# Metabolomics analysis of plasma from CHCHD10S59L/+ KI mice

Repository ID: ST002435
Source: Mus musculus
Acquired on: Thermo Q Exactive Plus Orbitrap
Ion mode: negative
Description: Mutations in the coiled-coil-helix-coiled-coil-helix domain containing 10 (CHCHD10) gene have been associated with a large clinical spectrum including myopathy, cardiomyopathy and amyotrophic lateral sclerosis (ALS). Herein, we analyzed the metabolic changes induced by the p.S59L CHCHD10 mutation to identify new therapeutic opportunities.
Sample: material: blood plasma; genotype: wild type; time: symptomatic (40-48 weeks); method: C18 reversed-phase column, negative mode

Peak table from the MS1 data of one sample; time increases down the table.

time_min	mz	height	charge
14.74	131.943	1.1e6	-
14.74	722.462	4.7e5	1
14.74	746.462	2.1e5	-
14.75	145.923	2.8e5	-
14.75	100.932	2.7e5	-
14.75	134.894	1.7e5	-
14.78	115.907	3.9e5	-
14.78	100.925	4.8e5	-
14.78	650.366	2.9e5	1
14.78	822.476	1.8e5	-
14.78	832.536	5.4e5	1
14.78	830.593	2.9e5	-
14.78	846.515	2.0e5	1
14.79	596.335	1.9e5	1
14.79	443.248	1.7e5	-
14.79	867.581	1.6e5	-
14.82	327.255	8.8e5	1
14.83	381.226	2.9e5	1
14.84	834.552	8.6e5	1
14.84	866.578	3.1e5	-
14.85	832.607	2.4e5	-
14.85	307.265	2.4e5	-
14.85	687.506	2.0e5	1
14.86	100.932	2.7e5	-
14.87	84.989	3.8e5	-
14.87	415.323	1.7e5	-
14.88	467.287	2.5e5	1
14.88	407.317	2.1e5	1
14.89	706.432	1.6e5	-
14.89	433.334	3.5e5	1
14.90	851.550	2.1e5	-
14.92	114.933	5.8e5	-
14.92	850.546	4.0e5	-
14.93	114.989	1.7e5	-
14.94	61.987	1.8e5	-
14.96	830.520	6.6e5	1
14.96	353.270	5.0e5	1
14.96	100.925	4.7e5	1
14.97	554.383	1.7e5	1
14.97	159.946	1.7e5	-
14.98	173.925	5.4e5	-
14.98	339.254	4.0e5	1
14.98	97.930	2.4e5	-
14.98	114.933	5.9e5	-
14.98	858.552	2.7e5	-
14.98	802.562	2.3e5	-
14.99	355.322	6.4e5	1
15.02	114.933	6.0e5	-
15.03	597.305	1.7e5	-
15.04	114.989	1.9e5	-
15.04	786.844	1.7e5	-
15.05	836.558	3.8e5	-
15.05	856.536	3.1e5	-
15.07	465.305	2.8e5	-
15.08	448.138	5.0e5	1
15.08	515.122	3.0e5	-
15.09	857.540	1.6e5	-
15.11	691.190	2.3e5	-
15.11	419.240	7.4e5	1
15.11	413.223	6.6e5	1
15.11	487.227	5.3e5	1
15.11	481.210	4.3e5	1
15.11	549.198	4.2e5	-
15.11	412.193	3.1e5	1
15.11	329.270	1.7e5	-
15.11	104.953	1.7e5	-
15.11	555.215	4.2e5	1
15.11	428.188	3.4e5	1
15.11	623.202	2.9e5	1
15.11	753.160	2.2e5	1
15.11	666.455	1.8e5	-
15.12	114.933	5.8e5	-
15.12	102.956	4.5e5	-
15.12	617.185	4.0e5	1
15.12	685.173	2.6e5	-
15.12	114.989	2.0e5	-
15.12	431.195	3.5e5	-
15.14	381.195	2.2e5	-
15.14	653.302	7.3e5	-
15.14	499.253	2.3e5	1
15.15	470.198	4.8e5	-
15.15	359.190	2.2e5	-
15.15	281.143	1.7e5	-
15.15	664.066	2.5e5	-
15.15	100.932	2.4e5	-
15.15	89.023	7.2e5	-
15.15	393.172	2.9e5	-
15.16	375.294	4.8e5	1
15.16	429.214	1.6e5	1
15.17	114.989	1.9e5	-
15.18	582.378	1.9e5	-
15.18	664.382	1.8e5	1
15.19	115.907	2.5e5	-
15.19	837.562	1.9e5	-
15.20	832.605	1.8e5	1
15.21	597.398	3.6e5	-
15.21	117.018	3.4e5	-
15.21	499.293	1.7e5	-
15.22	816.541	1.7e5	-
15.22	89.023	6.6e5	-
